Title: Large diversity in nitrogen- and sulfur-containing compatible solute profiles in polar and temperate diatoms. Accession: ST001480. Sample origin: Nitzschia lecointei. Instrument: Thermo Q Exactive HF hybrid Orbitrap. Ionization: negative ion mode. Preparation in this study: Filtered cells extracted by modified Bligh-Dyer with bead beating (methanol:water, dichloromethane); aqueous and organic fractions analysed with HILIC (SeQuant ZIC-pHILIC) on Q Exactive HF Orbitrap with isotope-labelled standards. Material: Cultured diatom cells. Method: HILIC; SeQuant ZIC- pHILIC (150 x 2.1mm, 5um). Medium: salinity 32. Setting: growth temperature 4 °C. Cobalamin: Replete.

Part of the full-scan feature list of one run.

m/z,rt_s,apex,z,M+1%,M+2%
100.039,327,8.6e4,-,-,-
283.630,327,7.2e4,-,-,-
74.993,328,1.6e5,-,-,-
65.997,329,2.6e5,-,-,-
135.050,329,2.2e5,-,-,-
111.019,329,1.3e5,-,-,-
61.027,330,3.2e5,-,-,-
197.042,330,1.4e5,-,-,-
239.140,330,9.7e4,-,-,-
61.003,331,5.1e5,-,-,-
65.013,331,3.1e5,-,-,-
150.066,331,2.4e5,-,-,-
111.055,331,2.1e5,-,-,-
163.062,331,1.8e5,-,-,-
95.024,331,1.5e5,-,-,-
124.051,331,1.5e5,-,-,-
114.019,331,1.3e5,-,-,-
91.029,332,7.3e5,-,-,-
82.040,332,6.3e5,-,-,-
120.056,332,5.6e5,-,-,-
145.051,332,4.2e5,-,-,-
121.051,332,3.7e5,-,-,-
92.024,332,3.5e5,-,-,-
157.051,332,3.2e5,-,-,-
123.055,332,3.0e5,-,-,-
131.035,332,2.9e5,-,-,-
171.067,332,2.9e5,-,-,-
147.067,332,2.7e5,-,-,-
118.040,332,2.7e5,-,-,-
148.051,332,2.7e5,-,-,-
138.066,332,1.8e5,-,-,-
186.078,332,1.5e5,-,-,-
125.035,332,1.0e5,-,-,-
60.947,333,4.0e5,-,-,-
61.036,333,2.9e5,-,-,-
96.056,333,1.1e5,-,-,-
64.000,334,1.4e5,-,-,-
206.163,334,1.1e5,-,-,-
61.115,335,7.1e5,-,-,-
60.869,335,6.7e5,-,-,-
283.637,336,8.9e4,-,-,-
114.935,337,6.4e5,-,-,-
227.202,337,1.9e5,-,-,-
215.092,337,1.6e5,-,-,-
154.947,337,7.5e4,-,-,-
214.081,338,2.0e5,-,-,-
80.011,341,1.0e5,-,-,-
91.039,342,1.6e5,-,-,-
128.034,342,1.2e5,-,-,-
96.008,342,9.8e4,-,-,-
114.019,343,1.5e5,-,-,-
167.057,343,8.8e4,-,-,-
154.087,344,2.0e5,-,-,-
92.024,345,7.7e5,-,-,-
132.056,345,5.9e5,-,-,-
68.013,345,5.4e5,-,-,-
145.051,345,4.4e5,-,-,-
133.051,345,4.2e5,-,-,-
99.019,345,3.9e5,-,-,-
105.045,345,3.7e5,-,-,-
110.035,345,3.4e5,-,-,-
159.067,345,2.9e5,-,-,-
163.062,345,2.9e5,-,-,-
111.055,345,2.8e5,-,-,-
95.024,345,2.7e5,-,-,-
124.051,345,2.4e5,-,-,-
138.066,345,2.4e5,-,-,-
131.035,345,2.3e5,-,-,-
186.078,345,1.7e5,-,-,-
162.067,345,1.4e5,-,-,-
325.185,346,1.4e5,-,-,-
88.003,346,1.4e5,-,-,-
227.500,347,2.1e5,-,-,-
61.005,348,2.4e5,-,-,-
118.040,348,1.8e5,-,-,-
239.140,348,9.7e4,-,-,-
114.935,351,6.2e5,-,-,-
293.176,351,8.5e4,-,-,-
117.018,352,9.9e4,-,-,-
84.008,353,1.8e5,-,-,-
87.044,353,1.6e5,-,-,-
109.941,353,1.0e5,-,-,-
91.021,354,1.4e5,-,-,-
147.044,354,1.2e5,-,-,-
112.998,354,1.1e5,-,-,-
199.170,356,1.8e5,-,-,-
124.051,356,1.3e5,-,-,-
91.029,357,7.2e5,-,-,-
60.869,357,7.1e5,-,-,-
82.040,357,6.9e5,-,-,-
65.013,357,5.8e5,-,-,-
114.935,357,4.8e5,-,-,-
68.013,357,3.2e5,-,-,-
148.051,357,2.5e5,-,-,-
61.004,357,1.8e5,-,-,-
159.067,357,1.7e5,-,-,-
110.035,357,1.3e5,-,-,-
96.008,357,1.1e5,-,-,-
277.145,357,9.6e4,-,-,-
167.057,357,7.4e4,-,-,-
214.082,358,2.4e5,-,-,-
206.163,358,9.7e4,-,-,-
172.121,359,9.8e4,-,-,-
126.997,360,6.6e5,-,-,-
306.058,360,3.3e5,-,-,-
227.497,360,1.9e5,-,-,-
111.019,362,5.5e5,-,-,-
61.115,363,7.1e5,-,-,-
60.869,363,6.6e5,-,-,-
101.060,363,1.6e5,-,-,-
154.947,364,8.6e4,-,-,-
117.018,364,1.3e5,-,-,-
73.028,365,1.2e5,-,-,-
61.027,366,3.0e5,-,-,-
213.074,366,2.2e5,-,-,-
124.990,367,3.2e5,-,-,-
60.967,368,7.6e5,-,-,-
130.040,368,3.7e5,-,-,-
121.051,368,3.3e5,-,-,-
131.035,368,2.9e5,-,-,-
171.067,368,2.7e5,-,-,-
122.035,368,1.8e5,-,-,-
74.024,368,1.6e5,-,-,-
124.051,368,1.4e5,-,-,-
126.997,369,6.7e5,-,-,-
115.039,369,1.0e5,-,-,-
132.056,371,6.4e5,-,-,-
92.024,371,5.0e5,-,-,-
145.051,371,4.3e5,-,-,-
81.045,371,3.3e5,-,-,-
65.997,371,3.0e5,-,-,-
136.051,371,2.6e5,-,-,-
148.051,371,2.2e5,-,-,-
147.067,371,2.1e5,-,-,-
157.051,371,2.0e5,-,-,-
138.066,371,1.9e5,-,-,-
107.024,371,1.7e5,-,-,-
111.055,371,1.6e5,-,-,-
134.071,371,1.4e5,-,-,-
114.019,371,1.1e5,-,-,-
146.072,371,1.1e5,-,-,-
293.177,371,9.8e4,-,-,-
115.075,372,1.8e5,-,-,-
74.993,372,1.5e5,-,-,-
155.009,372,1.1e5,-,-,-
154.087,373,1.3e5,-,-,-
117.928,374,1.5e5,-,-,-
60.869,375,6.0e5,-,-,-
114.935,375,6.0e5,-,-,-
64.000,376,1.4e5,-,-,-
101.023,376,1.2e5,-,-,-
227.202,376,1.4e5,-,-,-
61.004,378,2.8e5,-,-,-
61.017,379,5.9e5,-,-,-
171.012,379,4.0e5,-,-,-
137.940,379,3.9e5,-,-,-
311.169,379,1.9e5,-,-,-
141.001,379,1.5e5,-,-,-
112.998,379,1.3e5,-,-,-
114.935,380,5.1e5,-,-,-
132.056,381,7.4e5,-,-,-
61.017,381,6.2e5,-,-,-
130.040,381,3.4e5,-,-,-
118.040,381,2.9e5,-,-,-
131.035,381,2.8e5,-,-,-
159.067,381,2.7e5,-,-,-
133.051,381,2.6e5,-,-,-
163.062,381,1.7e5,-,-,-
120.056,382,4.8e5,-,-,-
105.045,382,2.6e5,-,-,-
87.044,382,1.8e5,-,-,-
115.003,382,8.8e4,-,-,-
61.027,383,3.1e5,-,-,-
154.947,383,1.4e5,-,-,-
117.018,383,9.0e4,-,-,-
65.997,384,1.2e5,-,-,-
91.021,384,1.1e5,-,-,-
301.806,384,6.8e4,-,-,-
109.941,385,1.1e5,-,-,-
96.056,385,7.6e4,-,-,-
61.115,386,4.5e5,-,-,-
172.957,386,2.0e5,-,-,-
122.967,386,1.1e5,-,-,-
206.163,387,1.3e5,-,-,-
88.039,387,1.1e5,-,-,-
293.177,387,8.4e4,-,-,-
82.040,388,5.4e5,-,-,-
114.935,388,5.3e5,-,-,-
95.024,388,1.8e5,-,-,-
80.011,388,1.4e5,-,-,-
123.901,388,1.0e5,-,-,-
237.125,389,5.1e5,-,-,-
60.967,390,7.5e5,-,-,-
72.992,390,1.5e5,-,-,-
60.869,391,5.6e5,-,-,-
117.018,391,8.9e4,-,-,-
148.051,393,3.0e5,-,-,-
102.055,393,1.9e5,-,-,-
146.072,393,1.3e5,-,-,-
160.061,394,3.1e5,-,-,-
111.055,394,2.2e5,-,-,-
73.028,394,1.1e5,-,-,-
132.056,395,7.6e5,-,-,-
120.056,395,5.0e5,-,-,-
121.051,395,4.2e5,-,-,-
105.045,395,4.0e5,-,-,-
134.035,395,3.7e5,-,-,-
136.051,395,3.0e5,-,-,-
118.040,395,3.0e5,-,-,-
68.013,395,2.9e5,-,-,-
60.957,395,2.8e5,-,-,-
130.040,395,2.7e5,-,-,-
163.062,395,2.7e5,-,-,-
171.067,395,2.4e5,-,-,-
110.035,395,2.3e5,-,-,-
150.066,395,2.0e5,-,-,-
124.051,395,1.9e5,-,-,-
165.894,395,1.7e5,-,-,-
239.140,395,1.5e5,-,-,-
163.896,395,1.4e5,-,-,-
164.035,395,1.3e5,-,-,-
96.056,395,1.2e5,-,-,-
135.030,396,1.2e5,-,-,-
283.638,396,8.1e4,-,-,-
112.998,397,8.4e4,-,-,-
114.935,398,4.9e5,-,-,-
254.882,399,2.3e5,-,-,-
220.767,399,1.2e5,-,-,-
356.876,399,1.1e5,-,-,-
61.005,400,2.6e5,-,-,-
252.884,400,2.0e5,-,-,-
115.039,400,1.2e5,-,-,-
88.003,400,1.0e5,-,-,-
146.024,401,1.2e5,-,-,-
96.976,402,2.4e5,-,-,-
61.036,403,3.0e5,-,-,-
302.683,403,1.1e5,-,-,-
358.874,403,8.0e4,-,-,-
61.003,403,3.7e5,-,-,-
99.019,403,1.7e5,-,-,-
306.679,403,1.5e5,-,-,-
135.030,403,1.0e5,-,-,-
60.869,404,5.7e5,-,-,-
60.979,404,2.3e5,-,-,-
117.018,404,8.5e4,-,-,-
100.985,405,1.7e5,-,-,-
457.868,406,1.9e5,-,-,-
311.169,407,1.3e5,-,-,-
115.039,407,1.3e5,-,-,-
61.017,408,2.6e5,-,-,-
471.865,408,2.0e5,-,-,-
348.879,408,1.6e5,-,-,-
475.860,409,1.4e5,-,-,-
132.056,410,7.5e5,-,-,-
145.051,410,6.0e5,-,-,-
120.056,410,5.3e5,-,-,-
105.045,410,4.1e5,-,-,-
121.051,410,3.2e5,-,-,-
68.013,410,2.9e5,-,-,-
150.066,410,2.5e5,-,-,-
122.035,410,1.9e5,-,-,-
61.010,410,1.5e5,-,-,-
459.866,410,1.5e5,-,-,-
196.028,411,2.2e5,-,-,-
165.019,411,1.0e5,-,-,-
60.967,412,5.9e5,-,-,-
154.087,414,1.7e5,-,-,-
82.040,415,7.4e5,-,-,-
92.024,415,4.4e5,-,-,-
81.045,415,3.1e5,-,-,-
95.024,415,2.1e5,-,-,-
60.869,416,5.4e5,-,-,-
74.993,417,1.6e5,-,-,-
91.029,418,7.6e5,-,-,-
132.056,418,6.8e5,-,-,-
120.056,418,3.9e5,-,-,-
82.029,418,3.8e5,-,-,-
123.055,418,2.8e5,-,-,-
138.066,418,2.7e5,-,-,-
148.051,418,2.7e5,-,-,-
163.062,418,2.5e5,-,-,-
114.019,418,1.9e5,-,-,-
171.138,419,1.5e5,-,-,-
100.985,419,9.8e4,-,-,-
332.883,420,1.9e5,-,-,-
459.866,420,1.6e5,-,-,-
346.880,420,1.3e5,-,-,-
264.737,421,6.0e5,-,-,-
114.935,421,4.8e5,-,-,-
205.901,421,3.4e5,-,-,-
392.820,421,2.0e5,-,-,-
203.903,421,1.9e5,-,-,-
179.844,422,2.5e5,-,-,-
96.008,422,1.1e5,-,-,-
60.973,423,1.8e5,-,-,-
233.932,423,1.0e5,-,-,-
136.051,424,1.5e5,-,-,-
138.066,424,1.3e5,-,-,-
60.869,425,6.5e5,-,-,-
227.498,425,2.4e5,-,-,-
91.021,425,1.3e5,-,-,-
154.087,425,1.3e5,-,-,-
164.035,425,1.3e5,-,-,-
260.741,426,2.2e5,-,-,-
114.019,426,1.3e5,-,-,-
220.767,426,1.0e5,-,-,-
262.739,427,6.5e5,-,-,-
162.840,427,4.0e5,-,-,-
222.765,427,2.6e5,-,-,-
165.019,427,1.3e5,-,-,-
207.899,428,2.0e5,-,-,-
307.678,428,1.7e5,-,-,-
196.028,428,1.2e5,-,-,-
299.686,429,2.9e5,-,-,-
130.040,429,1.9e5,-,-,-
330.885,429,1.7e5,-,-,-
390.822,429,1.6e5,-,-,-
110.035,429,1.4e5,-,-,-
124.051,429,1.3e5,-,-,-
111.055,429,1.3e5,-,-,-
72.992,429,1.2e5,-,-,-
75.008,430,3.4e5,-,-,-
118.040,430,1.6e5,-,-,-
178.848,430,1.5e5,-,-,-
60.967,431,5.5e5,-,-,-
61.017,431,3.7e5,-,-,-
213.074,431,2.1e5,-,-,-
131.035,431,1.3e5,-,-,-
181.842,432,2.7e5,-,-,-
266.735,432,2.1e5,-,-,-
60.869,433,6.5e5,-,-,-
227.502,433,1.6e5,-,-,-
101.060,433,1.4e5,-,-,-
176.849,434,1.5e5,-,-,-
348.878,434,9.0e4,-,-,-
305.680,435,5.6e5,-,-,-
184.822,435,5.1e5,-,-,-
358.874,435,1.1e5,-,-,-
60.869,436,6.5e5,-,-,-
158.844,436,4.6e5,-,-,-
221.896,436,2.9e5,-,-,-
61.005,437,2.6e5,-,-,-
169.849,437,2.4e5,-,-,-
121.028,437,1.5e5,-,-,-
60.947,438,4.0e5,-,-,-
60.957,438,2.8e5,-,-,-
167.851,438,2.1e5,-,-,-
311.169,438,1.6e5,-,-,-
332.883,438,1.3e5,-,-,-
489.858,438,1.1e5,-,-,-
302.683,439,2.3e5,-,-,-
219.898,439,1.8e5,-,-,-
346.880,439,1.2e5,-,-,-
171.138,439,1.2e5,-,-,-
61.004,440,4.5e5,-,-,-
252.884,440,1.7e5,-,-,-
73.028,440,1.3e5,-,-,-
455.870,440,9.0e4,-,-,-
300.685,440,8.1e4,-,-,-
473.862,441,2.3e5,-,-,-
459.866,441,1.4e5,-,-,-
308.676,441,1.0e5,-,-,-
60.978,442,2.6e5,-,-,-
96.976,442,2.4e5,-,-,-
60.973,442,1.5e5,-,-,-
180.826,443,5.4e5,-,-,-
218.896,443,1.8e5,-,-,-
223.894,443,1.6e5,-,-,-
254.882,444,2.0e5,-,-,-
91.021,444,1.1e5,-,-,-
60.967,445,6.3e5,-,-,-
143.107,446,1.4e5,-,-,-
171.067,447,2.5e5,-,-,-
130.040,447,2.3e5,-,-,-
118.040,447,1.7e5,-,-,-
131.035,447,1.4e5,-,-,-
80.964,447,7.3e5,-,-,-
61.027,447,3.5e5,-,-,-
74.993,447,2.6e5,-,-,-
256.910,447,2.3e5,-,-,-
90.970,447,1.8e5,-,-,-
258.909,448,3.0e5,-,-,-
131.090,448,1.2e5,-,-,-
82.040,449,6.6e5,-,-,-
91.029,449,6.4e5,-,-,-
65.013,449,6.1e5,-,-,-
92.024,449,4.7e5,-,-,-
145.051,449,4.6e5,-,-,-
68.013,449,3.7e5,-,-,-
82.029,449,3.7e5,-,-,-
148.051,449,3.4e5,-,-,-
136.051,449,2.7e5,-,-,-
81.045,449,2.5e5,-,-,-
150.066,449,2.4e5,-,-,-
157.051,449,2.1e5,-,-,-
110.035,449,1.8e5,-,-,-
95.024,449,1.8e5,-,-,-
224.763,450,2.3e5,-,-,-
60.869,451,6.8e5,-,-,-
61.017,451,4.8e5,-,-,-
